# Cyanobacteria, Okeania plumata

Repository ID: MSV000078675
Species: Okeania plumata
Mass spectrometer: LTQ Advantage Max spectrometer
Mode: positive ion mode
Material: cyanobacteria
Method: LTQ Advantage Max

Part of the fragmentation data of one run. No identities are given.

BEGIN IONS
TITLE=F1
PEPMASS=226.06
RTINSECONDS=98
96.0788 5
122.9907 6
129.1097 22
149.8566 6
165.8173 30
175.9715 8
180.1249 26
182.0563 22
185.0867 5
194.1145 29
201.0771 5
203.0231 25
208.0558 35
209.1773 36
211.2510 42
211.9263 100
215.7686 28
222.8434 8
END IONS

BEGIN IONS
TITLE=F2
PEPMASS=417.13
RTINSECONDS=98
256.9483 4
274.3061 6
276.8020 4
286.9146 8
332.7168 6
344.0910 6
347.0334 19
348.9698 6
363.9558 14
364.6995 47
365.7813 11
366.6778 35
378.9618 8
381.1189 6
385.0013 100
396.4572 15
397.6621 7
398.8681 25
402.0741 7
END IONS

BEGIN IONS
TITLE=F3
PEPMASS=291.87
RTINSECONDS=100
143.9765 7
158.0110 13
159.1704 68
160.1076 13
210.9751 7
215.8244 47
217.8277 10
231.0577 15
231.9412 7
232.8851 7
245.8962 6
248.0360 11
248.9252 7
249.8245 6
252.3118 6
254.7902 7
259.1161 36
260.2415 19
266.7553 8
268.1224 25
268.7330 100
269.8828 14
273.0640 17
274.0634 26
279.9861 11
280.8865 9
281.9045 7
283.1045 6
END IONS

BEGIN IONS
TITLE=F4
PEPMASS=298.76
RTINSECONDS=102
137.0802 51
186.1308 19
204.9832 25
220.8523 27
221.9033 37
237.2185 37
237.9500 55
238.9478 45
239.8884 33
243.8086 26
255.2660 55
256.3200 20
259.0150 20
266.2903 30
267.2458 54
268.7497 32
270.0494 24
280.1216 100
281.1087 97
282.1088 21
282.9252 23
284.0183 56
284.8420 55
288.1529 28
288.9644 51
289.9265 49
292.1495 35
292.9485 29
END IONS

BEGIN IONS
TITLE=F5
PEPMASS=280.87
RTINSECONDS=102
119.8823 40
137.0046 17
166.0576 43
166.9457 21
168.0811 30
212.8732 11
215.0621 19
216.2758 19
218.7538 14
220.0429 13
220.9356 39
234.8989 19
237.2218 17
243.1051 14
245.0473 15
248.2335 29
249.0077 100
252.8594 61
257.7307 30
262.0152 46
263.1389 74
264.0348 15
264.8976 20
269.8550 14
271.2900 48
272.2719 29
274.8705 20
279.0390 16
END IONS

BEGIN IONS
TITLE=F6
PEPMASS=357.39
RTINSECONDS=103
224.2071 6
225.2075 10
239.2208 5
242.2040 7
254.1444 100
255.2011 11
261.1672 4
268.2153 10
285.7388 4
286.3497 7
298.1401 13
338.7059 5
339.3311 9
342.0534 5
END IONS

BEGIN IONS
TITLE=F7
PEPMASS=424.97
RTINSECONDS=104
245.0765 5
263.1734 7
287.1796 6
318.9698 5
328.9873 7
346.9882 41
363.1851 4
366.2876 5
367.2322 15
378.9711 17
382.8068 7
393.1111 100
395.0306 7
395.8155 19
401.3726 5
402.2726 5
406.2129 8
407.1579 4
409.1579 6
410.3878 5
END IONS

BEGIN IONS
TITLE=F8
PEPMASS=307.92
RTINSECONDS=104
146.0744 13
232.0217 7
246.0249 5
248.9458 4
253.8618 4
271.8525 12
272.8966 4
275.2716 10
279.0995 7
279.8437 6
284.7658 22
288.7431 13
290.2590 20
293.2015 16
293.8192 100
295.8214 5
299.2965 6
301.1254 7
301.8464 11
302.7683 12
END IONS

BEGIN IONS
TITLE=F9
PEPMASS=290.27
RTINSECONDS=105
159.0427 22
160.9891 9
175.1329 10
185.1081 8
201.0037 27
209.0027 9
214.9820 9
230.1210 10
231.1457 20
239.7579 7
244.0249 30
254.1446 20
258.2157 17
259.1340 12
266.7625 26
267.7386 7
270.9307 7
272.0709 100
273.3179 14
274.8656 27
276.0400 20
279.2344 7
280.1914 11
280.8307 16
284.0460 13
284.7806 19
END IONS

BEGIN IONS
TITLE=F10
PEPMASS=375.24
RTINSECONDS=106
146.9334 6
199.0813 4
205.0455 7
213.0916 100
228.0645 10
242.1129 6
270.1663 5
285.8756 6
293.7537 5
314.7518 6
320.8646 5
330.2401 8
332.8112 8
339.0845 6
343.2338 5
345.1638 5
350.1541 5
351.7146 5
356.3824 8
357.1201 31
358.2798 8
359.3546 5
360.1780 7
360.8475 22
363.3550 5
364.2923 5
365.9251 12
368.7926 5
END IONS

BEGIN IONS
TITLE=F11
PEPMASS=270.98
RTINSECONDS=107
177.0800 28
180.9329 17
190.1146 18
192.8824 10
198.8807 10
201.2498 17
214.7693 21
225.0719 12
226.8632 21
234.7933 29
239.1526 72
245.8129 11
248.1442 21
249.2129 12
251.0648 41
253.0652 100
256.0371 25
256.8621 56
259.9463 31
260.7313 16
262.2264 12
263.8816 12
END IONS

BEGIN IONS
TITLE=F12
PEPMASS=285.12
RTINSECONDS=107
141.9764 15
146.9663 14
159.0574 13
164.8675 15
187.0323 11
191.0763 14
197.1352 12
207.2418 22
219.0243 13
228.0604 18
234.7772 16
240.2243 11
241.2257 15
253.1693 37
255.2325 17
261.7205 100
262.8164 21
267.1588 83
268.0043 18
269.2572 22
270.1749 21
270.8063 74
272.0876 33
272.8938 13
273.7131 15
275.7612 32
278.7816 30
283.3212 16
END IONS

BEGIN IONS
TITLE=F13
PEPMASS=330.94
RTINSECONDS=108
129.0501 49
130.0836 51
147.0525 98
156.0561 22
199.0964 19
203.0895 29
213.2067 29
217.0937 20
237.0728 26
241.3031 26
242.1346 45
249.8466 22
261.7670 24
271.1490 41
272.1954 100
288.8858 26
294.9576 19
299.0009 40
300.7874 38
312.2303 40
313.1348 84
314.2276 20
315.9388 50
317.0205 54
318.9718 36
320.8590 35
321.6719 36
324.9529 31
END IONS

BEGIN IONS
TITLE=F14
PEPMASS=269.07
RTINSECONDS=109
110.0132 6
155.0853 6
156.0827 5
158.8342 5
177.0454 4
192.8581 5
205.1189 9
208.8697 16
209.9612 4
210.8916 6
223.0922 17
225.1760 4
232.9271 12
237.0551 92
241.2101 18
244.8948 5
245.7560 29
248.7782 44
250.8904 100
251.8517 5
260.2988 21
END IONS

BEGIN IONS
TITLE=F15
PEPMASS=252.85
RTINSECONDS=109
78.0183 7
104.0000 79
120.0821 14
132.0928 17
133.0932 7
136.0107 14
137.1105 26
175.0973 20
181.9644 8
190.9723 11
192.0693 9
193.0374 15
197.9409 8
198.9943 11
207.1670 13
208.8956 7
220.2739 13
225.1864 21
226.9794 6
229.8620 37
234.0814 22
235.0365 100
236.1480 8
237.0596 10
238.0890 7
238.8032 56
243.8600 33
246.9152 7
END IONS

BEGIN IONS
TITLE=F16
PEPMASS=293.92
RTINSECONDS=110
147.1405 7
200.9836 6
210.9572 15
234.1801 19
235.1714 19
243.8893 7
250.2389 6
253.2554 9
256.8280 9
258.0530 10
261.0494 17
262.0695 14
263.0352 6
269.9380 31
270.8664 70
274.1844 10
275.1304 50
276.1075 100
277.1421 32
278.2478 7
278.9574 6
282.2338 24
285.0776 48
285.8623 10
287.3311 14
288.3209 16
288.9627 9
292.1046 16
END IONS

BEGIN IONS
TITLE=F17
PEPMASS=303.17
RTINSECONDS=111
97.0222 12
102.0064 37
130.0158 73
132.1283 23
145.9049 7
148.0570 100
170.1607 5
180.1987 5
200.1511 17
202.8208 5
216.1056 30
221.8515 6
224.8824 6
226.0021 14
238.9497 5
244.2382 44
253.1442 5
255.2801 5
257.2834 33
259.1564 8
271.1280 16
274.7758 10
283.0416 9
284.8625 45
288.1695 25
288.7870 12
289.9805 6
290.9801 5
END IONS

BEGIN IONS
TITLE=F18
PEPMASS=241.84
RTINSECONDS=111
128.0715 15
129.0774 8
147.9861 8
150.1873 10
179.1158 20
181.2116 12
182.1452 9
192.2264 14
198.2056 16
199.1181 10
200.1392 9
205.9883 18
207.1344 13
209.1447 13
210.1321 28
212.0704 12
213.1018 10
214.0267 17
217.8555 35
223.0617 55
223.9890 100
225.0500 19
225.9434 15
229.8825 17
230.7860 41
231.7806 55
237.8609 10
238.8924 10
END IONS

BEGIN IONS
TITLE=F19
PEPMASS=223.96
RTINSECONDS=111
163.9317 8
168.0933 6
178.0431 7
196.0024 4
200.8475 5
206.0741 7
210.0117 6
218.1452 20
218.7582 100
END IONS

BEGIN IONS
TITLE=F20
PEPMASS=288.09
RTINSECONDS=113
156.0623 6
157.0097 8
158.0596 6
175.0509 41
199.0361 100
213.0011 16
228.1172 8
229.2165 11
251.9839 4
253.2768 7
256.2022 11
259.9625 5
270.1160 24
271.1990 54
END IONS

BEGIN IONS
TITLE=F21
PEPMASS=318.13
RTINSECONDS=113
130.0320 5
148.0939 30
157.1201 8
171.1063 5
184.9528 50
198.9779 22
200.9293 15
205.0974 11
213.0047 100
229.0641 35
242.8779 5
271.8782 5
274.0694 6
277.8591 5
282.2742 5
285.7242 8
286.3561 15
289.3105 5
289.9442 4
294.7983 16
300.0646 91
301.0512 5
303.1843 8
303.8178 52
305.0503 5
308.9304 22
311.3528 4
312.2507 11
END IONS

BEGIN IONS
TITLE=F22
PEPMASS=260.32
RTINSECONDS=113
83.9585 17
86.0283 7
111.9561 100
112.9560 80
128.9833 71
130.0728 7
146.9621 36
171.0378 38
172.1035 10
173.0114 4
184.8704 17
189.0851 5
190.0968 8
200.0920 6
201.0475 18
214.0983 4
215.0996 5
228.2250 5
242.0696 52
243.2048 46
END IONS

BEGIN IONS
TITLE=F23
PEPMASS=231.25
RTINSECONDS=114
72.0188 34
85.9285 100
117.9508 7
118.9130 12
130.1276 4
132.0772 15
137.1173 6
155.0279 5
162.0734 34
163.0719 33
184.9629 59
186.0523 5
186.8730 9
188.9146 19
198.9774 45
200.9632 7
202.2247 7
202.9722 23
213.1467 34
216.1289 19
216.7818 46
217.9297 5
END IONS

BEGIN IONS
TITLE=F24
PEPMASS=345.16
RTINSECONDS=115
158.1297 77
175.0812 39
186.0742 19
198.9616 23
212.8984 98
228.0188 44
242.1761 74
246.1660 33
251.0586 39
269.3380 21
279.7156 21
283.2230 23
285.0757 25
286.1657 82
299.2567 32
308.9545 25
312.3487 30
313.1796 68
316.3534 34
321.7827 20
322.9838 44
327.2368 100
328.3157 34
330.0325 63
330.9653 51
334.3409 25
335.7104 82
336.9012 20
END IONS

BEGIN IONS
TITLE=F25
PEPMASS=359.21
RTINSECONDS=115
128.9368 8
129.9954 26
133.0193 14
147.0135 85
161.1100 22
171.0516 13
183.1000 6
189.0976 9
198.9631 70
211.0441 7
213.0065 33
226.9096 100
228.1639 11
246.2079 25
270.0283 45
282.3372 6
283.9440 5
315.0061 7
318.7141 7
327.1048 29
336.8552 9
341.0848 44
342.1732 11
342.9037 6
343.8210 8
344.6749 16
349.9407 17
353.0724 8
END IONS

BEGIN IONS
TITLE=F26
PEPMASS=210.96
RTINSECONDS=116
80.9846 17
111.0762 8
125.0615 28
152.1565 5
155.0554 14
165.0364 8
179.1222 11
182.1927 14
183.0070 22
184.9537 6
192.9958 100
197.0434 7
198.8440 28
END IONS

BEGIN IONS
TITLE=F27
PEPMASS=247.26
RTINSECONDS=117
71.9516 6
86.0242 15
103.9713 15
116.0025 51
118.0580 75
148.0013 21
173.0741 5
183.0559 8
183.9581 11
187.0271 12
189.0804 4
198.9064 11
201.1531 40
202.9638 21
204.9829 5
211.0988 11
214.9067 11
216.2462 5
218.9363 24
229.0031 100
230.0650 41
232.0307 10
232.7865 20
236.1037 6
238.0049 10
238.7768 5
240.2376 7
241.2407 51
END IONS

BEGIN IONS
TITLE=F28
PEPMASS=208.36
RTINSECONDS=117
102.9973 17
106.8890 4
130.8942 100
149.0559 32
162.1411 16
165.9498 7
176.1546 10
180.1423 5
185.0457 22
189.1288 4
190.0896 16
190.9521 13
199.0925 5
202.7784 36
END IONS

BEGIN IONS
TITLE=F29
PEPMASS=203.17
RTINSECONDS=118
86.0621 21
132.0758 100
156.9938 47
175.0969 7
184.9797 43
END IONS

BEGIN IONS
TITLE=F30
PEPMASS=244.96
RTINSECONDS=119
86.0568 73
115.9582 8
129.1319 7
132.0250 8
148.0790 4
156.8054 4
185.0372 8
185.9652 6
188.9768 6
199.0763 18
200.0222 6
200.8462 6
202.8622 8
212.8632 42
213.9881 5
217.0597 100
227.0980 23
228.1302 4
232.9451 12
237.2020 5
239.1659 86
END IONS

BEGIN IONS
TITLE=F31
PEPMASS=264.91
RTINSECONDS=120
116.0615 14
117.0419 8
119.9906 31
166.1339 22
189.0412 12
191.2445 7
205.0623 26
208.8178 6
218.1545 9
218.9524 29
221.1143 8
229.8497 6
231.9509 13
232.9597 27
237.0136 5
240.0725 8
244.1281 15
244.8173 15
247.0750 100
248.0673 5
249.1421 10
249.8093 5
251.1066 5
253.3022 10
254.7836 6
255.9373 45
256.7449 11
261.9072 5
END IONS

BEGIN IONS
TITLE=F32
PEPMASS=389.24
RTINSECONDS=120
173.1936 9
189.0739 79
201.0924 23
205.1100 7
212.7845 8
227.2381 6
254.9722 9
299.9188 100
307.8723 7
308.8822 7
328.1505 4
353.3768 5
356.8613 4
358.6556 7
362.2209 4
367.8559 10
370.9940 44
371.9138 5
382.9134 6
END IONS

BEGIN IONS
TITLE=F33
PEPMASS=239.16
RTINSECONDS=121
84.0362 100
134.0805 5
136.9986 9
161.1073 6
179.1389 6
193.1399 16
204.0350 10
207.0382 4
211.2086 5
215.9305 8
221.1833 60
224.8052 6
END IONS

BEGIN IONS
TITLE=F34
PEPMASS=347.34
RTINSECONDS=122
216.1847 6
244.0894 20
245.0939 4
255.2314 5
257.1176 5
269.1382 4
270.1646 13
279.1613 8
288.1040 100
289.1638 13
314.0896 26
315.1975 7
317.1308 25
318.1079 6
329.1563 11
332.1613 12
338.3624 6
END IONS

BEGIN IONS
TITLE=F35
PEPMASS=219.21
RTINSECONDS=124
124.9836 34
131.9724 51
142.1278 18
142.8553 100
173.1269 80
190.9328 6
195.9692 14
200.9742 89
END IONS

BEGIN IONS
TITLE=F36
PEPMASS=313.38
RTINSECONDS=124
137.0538 4
225.0953 7
242.1227 12
254.1302 100
255.0784 12
289.7498 49
290.7965 9
294.9657 5
298.1113 11
307.2981 42
END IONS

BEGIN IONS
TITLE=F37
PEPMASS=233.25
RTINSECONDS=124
74.0024 18
85.9817 6
131.9798 22
187.0200 65
215.0560 100
END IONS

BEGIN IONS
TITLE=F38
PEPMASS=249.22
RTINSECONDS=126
106.9471 5
119.0961 5
135.1240 6
146.9919 8
149.1514 7
153.1062 10
158.8651 5
161.1443 11
167.0247 6
175.1017 7
176.0730 6
177.1442 12
189.0811 73
193.0720 17
203.1924 42
207.1913 8
213.0014 13
216.8474 8
219.0929 7
220.9537 6
225.7430 100
226.7992 7
231.0567 52
232.8771 6
234.8855 16
239.1075 5
240.0248 15
241.7614 7
END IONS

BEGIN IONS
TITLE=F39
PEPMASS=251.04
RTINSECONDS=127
108.9882 7
123.1494 7
136.9905 8
153.1280 12
154.1660 7
157.1477 8
177.1382 30
178.0761 9
185.0338 9
190.8761 36
202.8786 15
205.0033 50
208.1187 7
214.9348 8
218.9097 12
221.2666 12
222.9209 80
224.8781 10
227.2600 36
227.9081 100
228.8898 30
232.9832 100
234.2675 19
236.2200 11
236.9344 27
239.1367 33
241.8920 20
243.7712 11
END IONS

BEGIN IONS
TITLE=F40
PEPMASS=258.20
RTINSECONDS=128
85.9611 17
115.8793 12
166.1382 18
172.1848 17
180.1324 10
181.7956 29
196.9947 14
199.1706 18
199.8408 17
208.2417 15
212.2702 28
214.0388 11
220.8432 11
222.1471 25
226.0863 100
227.1191 13
229.1583 30
230.0114 11
240.1084 100
241.1184 27
243.3000 21
244.0815 37
246.1090 39
247.0474 17
247.8661 21
249.0164 45
249.8082 56
END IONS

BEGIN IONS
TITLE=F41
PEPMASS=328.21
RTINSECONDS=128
116.0907 13
122.0547 8
196.8192 8
211.0391 12
212.9717 18
215.0981 49
228.7798 6
243.1800 54
254.3151 6
269.1093 8
279.0341 7
282.2265 9
286.1819 5
291.0069 11
292.0240 6
296.0485 16
299.2297 14
299.9895 8
303.8692 27
304.7848 100
305.7111 11
306.8224 5
310.3134 32
312.8156 25
313.7238 19
318.6833 36
323.2803 5
325.0460 5
END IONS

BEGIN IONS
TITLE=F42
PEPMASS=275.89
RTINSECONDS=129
115.9048 20
131.9685 15
143.9153 20
158.1227 28
161.1723 39
161.9178 27
175.1504 24
213.2347 19
216.0967 17
224.8838 16
230.2304 100
238.0167 17
239.0851 21
242.9913 27
244.3041 47
246.0266 21
247.3109 62
248.1588 39
251.7922 19
253.1043 20
254.1081 15
257.1701 44
258.1597 81
261.1658 37
265.8234 15
266.8864 61
270.2370 34
270.9521 28
END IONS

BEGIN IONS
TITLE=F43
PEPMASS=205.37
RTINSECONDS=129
71.9902 7
107.1351 6
109.1260 4
117.9649 5
121.0246 6
123.0771 5
127.8788 8
132.1446 9
133.0516 11
134.0774 19
135.0010 13
136.9800 4
144.9933 8
149.0802 11
159.1511 15
161.1782 6
168.8929 4
176.9717 44
177.9559 9
180.9495 11
181.9650 8
182.8624 11
183.7816 7
187.0497 46
194.1527 13
194.7726 33
198.8766 8
200.8708 100
END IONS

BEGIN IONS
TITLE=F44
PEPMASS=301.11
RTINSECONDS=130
116.0366 7
156.0817 7
158.1595 99
175.1608 6
188.0303 13
209.1629 7
224.1253 9
224.8808 11
241.0207 7
243.2904 8
244.9135 7
251.0886 8
253.2921 6
262.7714 8
265.2154 8
268.9247 100
273.2505 12
274.2224 9
275.9217 13
277.7798 29
279.2658 11
283.0904 63
286.6952 14
289.7200 7
291.7836 37
292.8260 28
297.7656 18
298.9106 7
END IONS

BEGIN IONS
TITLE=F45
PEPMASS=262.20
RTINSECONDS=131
86.0606 9
86.9544 10
132.0067 29
132.9822 30
199.2363 5
201.8483 8
211.8781 11
213.9010 17
215.9691 6
226.1170 5
228.8390 7
229.7477 39
230.9610 15
238.8390 13
243.2200 18
243.9045 100
245.0649 21
245.8375 4
247.1157 13
247.8389 7
253.1573 7
256.7280 4
END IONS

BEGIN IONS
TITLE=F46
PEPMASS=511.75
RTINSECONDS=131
339.9279 100
349.2004 46
350.2282 16
356.7209 10
365.2371 11
367.1873 11
374.9617 11
397.1111 13
409.3778 11
430.7769 25
449.7801 11
452.1810 18
465.3334 16
466.1703 16
467.3408 31
479.1196 20
482.9560 11
487.6636 17
490.1031 17
493.1399 55
494.2669 21
495.4798 17
496.2687 10
497.4606 13
498.4973 10
502.8108 44
503.4617 12
504.5364 11
END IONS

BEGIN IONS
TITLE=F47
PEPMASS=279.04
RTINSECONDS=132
105.0256 6
147.1394 9
149.0932 10
166.0132 44
185.8974 10
197.2347 10
203.0973 6
215.2137 22
219.2111 21
221.0792 7
233.0027 19
235.0528 14
246.3122 8
247.2076 20
248.8742 9
250.8933 31
256.1473 21
257.0028 20
257.7322 10
261.0574 100
262.1567 17
264.3252 7
265.9300 8
269.9787 24
271.1041 22
273.1581 21
274.9088 16
276.0869 7
END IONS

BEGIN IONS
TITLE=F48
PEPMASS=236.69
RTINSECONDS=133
87.0377 4
100.1035 11
104.9845 8
120.0683 11
137.1281 6
144.1343 31
159.0204 8
162.1942 7
164.1637 5
166.0013 100
180.0801 4
190.9259 15
213.1577 8
213.8612 18
214.7507 6
218.1746 25
219.0896 21
220.2025 5
221.0760 8
222.1823 32
223.1653 23
230.9623 20
END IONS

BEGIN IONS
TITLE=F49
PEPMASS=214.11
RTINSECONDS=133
139.9529 12
140.9803 73
142.1471 28
157.9170 100
168.0428 87
170.1860 7
186.1834 4
196.0139 10
208.8832 48
END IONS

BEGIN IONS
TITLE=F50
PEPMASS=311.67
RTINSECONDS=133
164.1614 10
178.2059 21
197.1200 14
234.0497 10
234.8435 17
235.9746 13
240.1008 11
265.0952 34
266.2020 34
268.0430 9
268.8777 11
275.0504 28
278.9883 33
280.1497 27
284.0868 27
287.7090 21
289.2831 14
290.3619 15
293.1761 100
294.1866 49
295.3600 31
296.1257 16
297.0656 26
299.7227 35
301.2615 21
303.2560 33
305.9702 15
309.2234 9
END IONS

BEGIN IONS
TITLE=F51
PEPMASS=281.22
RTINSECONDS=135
120.0067 10
166.1326 7
193.0472 5
221.2027 10
235.1205 18
245.0676 11
246.0625 14
249.0122 24
253.0555 7
263.0442 100
264.1820 6
266.7195 6
267.9611 6
269.2069 9
269.8309 9
271.9245 10
272.7979 10
END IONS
